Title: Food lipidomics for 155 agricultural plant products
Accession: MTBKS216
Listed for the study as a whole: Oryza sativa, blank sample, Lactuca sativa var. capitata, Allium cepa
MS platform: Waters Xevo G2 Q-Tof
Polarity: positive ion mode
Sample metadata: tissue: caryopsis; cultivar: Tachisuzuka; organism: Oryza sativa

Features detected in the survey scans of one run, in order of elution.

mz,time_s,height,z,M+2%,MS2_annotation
211.1321,9,2.6e3,-,-,
365.1049,14,7.6e3,-,-,
211.1333,15,3.1e3,1,-,
195.1246,16,4.2e3,-,-,
225.1107,16,3.3e3,-,-,
149.0241,16,2.9e3,-,-,
173.0795,16,2.7e3,-,-,
267.1204,16,2.5e3,-,-,
213.1123,16,2.3e3,-,-,
211.0960,16,2.2e3,-,-,
136.0628,16,1.0e4,1,-,
130.1597,16,5.7e3,1,-,
157.0844,16,5.4e3,-,-,
151.0964,16,4.7e3,-,-,
279.1592,16,4.0e3,-,-,
129.0533,16,3.0e3,-,-,
119.0909,16,2.1e3,-,-,
203.0535,17,3.7e3,-,-,
135.1021,18,2.3e3,-,-,
193.1427,18,2.0e3,-,-,
268.1058,19,4.1e3,-,-,
197.1183,19,2.0e3,-,-,
155.1077,20,2.2e3,-,-,
171.1498,21,3.8e3,-,-,
163.1336,21,2.4e3,-,-,
226.1799,23,3.0e3,-,-,
226.1828,25,2.3e3,-,-,
205.1438,27,2.5e3,-,-,
228.1963,27,1.8e4,1,-,
177.0557,27,1.9e3,-,-,
227.1303,30,2.5e3,-,-,
318.2104,37,2.8e3,-,-,
144.9824,37,4.0e3,-,-,
331.1918,37,2.1e3,-,-,
274.2741,38,2.3e3,-,-,
319.2260,38,2.1e3,-,-,
317.2118,38,5.3e3,-,-,
255.1590,40,2.1e3,-,-,
332.2223,44,4.5e3,-,-,
315.1954,45,1.2e4,1,-,
211.1329,50,2.3e3,-,-,
183.1019,55,2.3e3,-,-,
229.1458,57,1.9e3,-,-,
169.0830,60,2.3e3,-,-,
209.1102,68,1.9e3,-,-,
279.2309,73,1.9e3,-,-,
211.1309,74,2.1e3,-,-,
277.2141,74,4.0e3,-,-,
316.2830,75,3.3e3,-,-,
227.1278,75,3.4e3,-,-,
518.3287,77,2.9e3,1,-,
267.1681,77,2.1e3,-,-,
298.2723,77,6.9e3,-,-,
149.0221,78,6.9e3,1,-,
279.1576,78,1.1e4,1,-,
259.1886,78,2.3e3,-,-,
205.0851,79,4.4e3,-,-,
468.3079,82,6.8e4,1,-,LPC 14:0; C22H46NO7P [M+H]+
490.2902,83,2.1e3,-,-,
518.3237,84,2.0e4,1,6,LPC 18:3; C26H48NO7P [M+H]+
228.1956,84,2.5e3,-,-,
277.2156,88,6.9e3,-,-,
317.2102,88,2.6e3,-,-,
319.2248,89,3.7e3,1,-,
318.2997,90,1.9e4,1,-,
279.2314,91,1.8e4,1,-,
295.2261,91,7.9e3,1,-,
494.3227,92,2.4e3,1,-,
211.1333,93,2.1e3,-,-,
482.3332,94,4.0e3,1,-,
487.2878,94,3.8e3,1,-,
211.1352,99,3.0e3,-,-,
701.3725,100,9.1e3,1,9,
696.4167,100,8.8e3,1,11,
520.3394,101,4.8e5,1,6,LPC 18:2; C26H50NO7P [M+H]+
542.3212,101,1.1e4,1,-,
1039.6653,101,5.1e3,-,-,
558.2988,101,2.8e3,-,-,
302.3071,103,4.9e3,1,-,
478.2919,105,2.3e4,1,-,LPE 18:2; C23H44NO7P [M+H]+
297.2431,108,2.2e4,1,-,
279.2313,108,1.8e4,1,4,
319.2238,108,5.5e3,1,-,
314.2725,108,2.8e3,-,-,
335.1976,108,2.4e3,-,-,
504.3238,112,1.3e4,1,-,
496.3397,114,6.3e5,1,5,LPC 16:0; C24H50NO7P [M+H]+
518.3208,114,1.5e4,1,-,C24H50NNaO7P+
992.6741,114,6.7e3,-,-,
534.2970,114,3.8e3,1,-,
534.3643,116,8.2e3,1,7,
539.3156,116,7.1e3,1,-,
355.2849,116,2.4e3,-,-,
170.1275,116,2.2e3,-,-,
539.3206,117,6.0e3,1,-,
555.2982,117,2.7e3,-,-,
454.2937,118,2.1e4,1,-,LPE 16:0; C21H44NO7P [M+H]+
476.2737,118,2.9e3,-,-,
522.3557,121,8.8e4,1,6,LPC 18:1; C26H52NO7P [M+H]+
303.2547,121,2.7e3,-,-,
544.3355,122,2.6e3,-,-,
311.2966,122,2.1e3,-,-,
325.2358,122,4.2e3,-,-,
353.2675,122,3.2e3,-,-,
281.2485,124,2.6e3,-,-,
531.2928,126,5.8e3,1,-,
281.2453,126,3.5e3,-,-,
401.2884,126,2.4e3,-,-,
299.2578,126,2.4e3,-,-,
510.3633,126,5.5e4,1,-,
515.3189,126,2.3e4,1,8,
324.2901,128,2.8e4,1,-,
336.3259,128,5.8e3,1,-,
228.1982,128,3.0e3,-,-,
604.3242,130,2.6e3,-,-,
566.3808,131,5.4e5,1,7,
588.3623,131,1.1e4,1,-,
353.3293,132,2.0e3,-,-,
352.3210,133,5.6e3,-,-,
300.2883,140,4.5e3,-,-,
183.1011,140,2.2e3,-,-,
377.2657,141,2.7e4,1,2,
372.3103,141,2.3e4,-,-,
355.2841,141,1.9e4,1,-,
263.2372,141,8.3e3,-,-,
337.2727,141,5.0e3,1,-,
393.2387,141,4.6e3,1,-,
245.2276,141,2.1e3,-,-,
524.3705,145,1.6e4,1,6,LPC 18:0; C26H54NO7P [M+H]+
256.2635,146,7.6e3,-,-,
296.2576,147,2.1e3,-,-,
228.1979,148,2.0e3,-,-,
326.3047,149,7.6e3,1,-,
354.3360,151,3.4e3,-,-,
227.1286,151,2.8e3,-,-,
353.2660,153,1.8e4,1,-,
282.2793,153,1.7e4,1,-,
331.2849,153,1.0e4,1,-,
683.5392,153,3.9e3,-,-,
313.2734,153,2.9e3,-,-,
369.2385,153,2.3e3,1,-,
348.3079,155,2.7e3,1,-,
279.1567,156,2.3e3,-,-,
170.1295,156,2.0e3,-,-,
283.2740,159,2.7e3,-,-,
379.2816,160,7.2e3,1,-,
357.3003,160,4.9e3,1,-,
374.3259,161,3.2e3,1,-,
147.9324,165,3.1e3,-,-,
149.9324,165,2.9e3,-,-,
298.2742,165,8.3e3,1,-,
188.9589,165,2.7e3,-,-,
190.9585,165,2.6e3,-,-,
303.2295,165,2.2e3,1,-,
408.3065,166,3.0e3,1,-,
228.1966,167,2.1e4,1,-,
173.1334,167,3.4e3,1,-,
444.3808,167,3.2e3,-,-,
209.1532,167,2.6e3,-,-,
244.1914,167,2.4e3,-,-,
163.1460,167,1.9e3,-,-,
384.3467,171,2.4e3,-,-,
228.1967,176,1.3e4,-,-,
244.1908,176,5.5e3,1,-,
408.3075,176,2.0e3,-,-,
284.2949,177,2.0e4,1,-,
227.1283,178,2.7e3,-,-,
439.3192,181,2.7e3,-,-,
310.3096,181,2.3e3,-,-,
183.1027,182,2.0e3,-,-,
423.3076,182,2.0e3,-,-,
407.3670,185,2.2e3,-,-,
425.3046,188,2.5e3,-,-,
436.3449,192,1.9e3,-,-,
423.3234,192,9.5e3,1,-,
441.3358,192,4.4e3,-,-,
436.3375,192,2.5e3,-,-,
261.1488,192,2.4e3,-,-,
463.3182,192,2.3e3,1,-,
391.2832,193,1.3e5,1,5,
149.0239,193,1.0e4,-,-,
413.2652,193,9.3e3,1,-,
279.1595,193,9.2e3,1,-,
798.5789,193,5.5e3,1,21,
429.2393,193,3.4e3,-,-,
803.5398,193,2.7e3,1,-,
422.3253,193,1.9e3,-,-,
167.0353,194,3.6e3,-,-,
371.3143,196,9.0e3,-,-,
592.4576,196,3.2e3,-,-,
597.4146,196,4.1e3,-,-,
407.3679,198,3.2e3,1,-,
425.3771,198,2.3e3,-,-,
228.1945,198,2.1e3,-,-,
601.4246,199,3.4e3,-,-,
149.9321,200,2.0e3,-,-,
774.5565,201,2.8e3,-,-,
429.3716,201,4.2e3,1,-,
580.4565,202,6.6e3,1,-,
585.4131,202,6.5e3,1,-,
383.3642,202,3.2e3,-,-,
580.4515,202,5.4e3,1,-,
800.5736,203,2.6e3,1,-,
395.3666,203,1.9e3,-,-,
592.4556,204,7.9e3,-,-,
597.4115,204,6.7e3,1,9,
798.5606,204,2.4e3,1,-,
338.3411,206,1.1e5,1,3,
594.4708,210,2.9e4,-,-,C35H64NO6+
599.4244,210,1.2e4,-,-,
397.3811,210,9.2e3,-,-,
419.3144,213,3.4e4,1,6,
410.3171,213,1.4e4,1,-,
519.2229,213,3.3e3,-,-,
441.2996,213,2.1e3,-,-,
568.4250,215,6.3e3,1,-,
409.3074,215,3.9e3,-,-,
441.2935,215,2.1e3,-,-,
954.6112,217,9.1e3,-,-,
959.5630,217,8.5e3,1,16,
416.3745,217,2.2e3,-,-,
399.3460,218,9.6e3,1,5,
740.5202,218,2.5e3,-,-,
778.5411,219,2.1e3,-,-,
876.5569,221,7.2e3,-,-,
608.4612,221,4.6e3,1,-,
433.3286,221,3.1e3,-,-,
460.4144,221,2.9e3,-,-,
566.4183,224,4.2e3,1,-,
533.2394,224,2.5e3,-,-,
424.3322,225,1.4e4,1,-,
423.3247,225,8.7e3,-,-,
716.5207,225,3.1e3,-,-,
279.1620,226,2.3e3,-,-,
568.4273,227,2.0e3,-,-,
340.3580,228,3.6e3,-,-,
788.5481,228,1.9e3,-,-,
956.6298,229,5.7e3,-,-,
961.5870,229,3.7e3,1,-,
650.5320,229,2.7e3,-,-,
366.3718,229,2.4e3,-,-,
227.1280,229,2.3e3,-,-,
780.5516,230,4.7e4,1,15,PC 36:5; C44H78NO8P [M+H]+
852.5579,230,4.2e4,1,-,PI 34:2; C43H79O13P [M+NH4]+
429.3721,230,1.8e4,1,-,
835.5303,230,1.0e4,1,-,
857.5102,230,5.5e3,1,-,
742.5366,230,3.6e3,1,-,
575.5035,230,2.9e3,1,-,
730.5364,232,4.0e4,1,13,PC 32:2; C40H76NO8P [M+H]+
427.3773,235,3.3e4,1,-,
444.4039,235,1.2e4,1,-,
171.1491,235,2.2e3,-,-,
764.5412,237,1.3e4,1,-,
460.4134,237,2.1e3,-,-,
591.4981,238,5.0e3,1,-,
932.6230,238,2.8e3,-,-,
756.5512,240,3.2e4,1,12,PC 34:3; C42H78NO8P [M+H]+
723.5145,240,6.7e3,1,-,
740.5417,240,3.9e3,-,-,
705.5031,240,2.1e3,-,-,
958.6418,241,1.0e4,1,16,
423.3269,241,2.1e3,-,-,
706.5363,243,1.0e4,1,8,PC 30:0; C38H76NO8P [M+H]+
782.5673,244,5.2e5,1,15,
854.5734,244,9.7e3,1,-,
804.5496,244,9.2e3,1,15,
744.5512,244,6.5e3,1,14,
840.6186,244,4.5e3,-,-,
820.5226,244,2.0e3,-,-,
714.5022,245,3.2e3,-,-,
794.5751,246,4.1e3,1,-,
624.5184,246,2.0e3,-,-,
740.5209,247,5.4e4,-,-,PE 36:4; C41H74NO8P [M+H]+
732.5517,247,3.1e4,1,-,
650.5342,247,7.6e3,1,18,
704.5222,247,5.8e3,1,-,
762.5031,247,4.9e3,-,-,
742.5263,248,5.5e3,-,-,
880.5847,248,4.1e3,-,-,
228.1973,248,2.0e3,-,-,
766.5558,250,5.9e3,-,-,
633.4495,250,5.1e3,-,-,
934.6455,251,9.8e3,1,18,
939.6014,251,6.7e3,-,-,
730.5372,251,4.8e3,-,-,
758.5674,253,6.4e5,1,13,C42H80NO8P [M+H]+
780.5500,253,1.3e4,1,-,
816.6173,253,5.6e3,-,-,
409.3831,254,1.2e4,1,-,
399.3583,254,7.7e3,1,-,
580.5332,254,3.1e3,-,-,
796.5176,254,2.9e3,-,-,
444.4190,256,8.9e3,-,-,
960.6665,256,3.5e3,1,-,
535.2913,256,2.4e3,1,-,
720.5615,256,2.0e3,-,-,
784.4979,257,7.2e3,-,-,
746.5716,257,4.3e3,-,-,
822.5394,257,3.4e3,1,-,
784.5837,259,8.0e5,1,14,
716.5214,259,9.8e4,1,11,PE 34:2; C39H74NO8P [M+H]+
806.5659,259,1.1e4,1,8,
842.6373,259,8.2e3,1,17,
626.5346,259,5.6e3,1,-,
738.5012,259,3.3e3,-,-,
796.5912,262,8.8e3,-,-,
652.5493,262,4.7e3,1,14,
706.5342,262,3.2e3,-,-,
742.5368,263,4.3e4,1,-,PE 36:3; C41H76NO8P [M+H]+
734.5680,266,2.5e4,1,11,
414.3807,266,7.5e3,-,-,
772.5902,268,2.5e4,1,-,
777.5463,268,5.3e3,-,-,
442.4048,269,2.8e3,-,-,
760.5827,270,5.2e5,1,13,C42H82NO8P [M+H]+
782.5646,270,1.5e4,1,-,
431.3839,270,2.5e3,-,-,
818.6389,271,4.1e3,-,-,
962.6731,271,1.9e3,-,-,
444.4161,273,3.8e3,-,-,
786.5991,274,4.0e5,1,15,PC 36:2; C44H84NO8P [M+H]+
808.5800,274,1.0e4,1,13,
844.6484,274,4.4e3,1,-,
824.5550,274,2.8e3,1,-,
718.5362,276,1.9e4,-,-,PE 34:1; C39H76NO8P [M+H]+
654.5653,276,2.0e3,-,-,
907.5206,277,3.7e3,1,-,
798.6031,277,3.2e3,1,-,
748.5923,279,2.2e4,1,-,
769.5202,279,2.8e3,-,-,
753.5425,280,4.3e3,1,-,
770.6134,281,4.2e4,-,-,C44H83NO9 [M+H]+
792.5925,281,9.9e3,1,8,
812.6133,281,6.7e3,1,13,
745.5586,281,5.1e3,-,-,
772.6180,281,4.8e3,1,-,
752.6038,281,2.5e3,-,-,
632.5237,283,2.8e4,1,9,C39H66O5 [M+NH4]+
586.5199,284,4.8e3,-,-,
637.4821,284,4.0e3,-,-,
774.6047,284,2.2e3,-,-,
582.5085,287,1.3e4,1,8,
540.5344,287,3.7e3,-,-,
170.1295,288,2.3e3,-,-,
561.4882,289,2.7e3,-,-,
537.5345,290,6.7e4,1,8,
228.1955,290,2.4e3,-,-,
595.5879,291,5.8e3,-,-,
762.6046,291,2.3e3,1,-,
559.5177,291,2.0e3,-,-,
794.6057,292,2.0e3,1,-,
772.6273,293,2.9e3,1,-,
191.1817,294,3.1e3,-,-,
409.3820,295,5.8e4,1,-,
800.6104,295,2.4e3,-,-,
203.1804,295,2.0e3,-,-,
788.6121,297,2.3e4,1,12,PC 36:1; C44H86NO8P [M+H]+
608.5232,297,2.0e4,1,8,
613.4801,297,2.6e3,1,-,
816.6506,299,1.1e4,1,17,
634.5390,301,2.1e5,1,12,
639.4949,301,2.2e4,1,10,
655.4680,301,9.9e3,1,-,
648.5522,301,4.3e3,1,-,
814.6311,301,3.1e3,1,-,
662.5704,301,2.7e3,-,-,
675.5631,302,5.3e3,1,-,
617.5143,304,3.5e3,1,-,
383.3672,306,2.3e4,1,-,
1194.8693,306,7.1e3,1,-,
776.6230,306,3.5e3,-,-,
423.3981,307,2.8e4,1,5,
1193.8523,307,3.3e3,-,-,
409.3819,308,3.4e4,1,-,
798.6432,308,7.5e3,-,-,
620.4680,308,3.5e3,1,-,
395.3677,308,2.1e3,-,-,
299.2746,308,2.0e3,-,-,
625.4173,308,2.0e3,-,-,
820.6274,309,1.9e3,-,-,
663.4500,313,1.3e4,1,-,
682.4821,313,2.0e3,-,-,
680.4776,315,1.9e4,-,-,C42H67NO4P+
624.5549,315,3.5e3,-,-,
610.4468,315,3.2e3,-,-,
579.4371,315,2.3e3,-,-,
610.5392,316,2.3e5,1,9,DG 34:2; C37H68O5 [M+NH4]+
615.4953,316,2.1e4,1,-,
397.3823,316,1.8e4,1,-,
631.4665,316,9.9e3,-,-,
651.5688,316,5.3e3,-,-,
1181.8689,316,3.3e3,-,-,
313.2731,316,2.9e3,-,-,
188.9590,316,2.0e3,-,-,
565.5654,319,5.7e4,1,-,
575.5015,319,7.7e3,1,-,
636.5552,321,2.5e5,1,11,DG 36:3; C39H70O5 [M+NH4]+
641.5112,321,1.8e4,1,8,
657.4841,321,9.3e3,1,-,
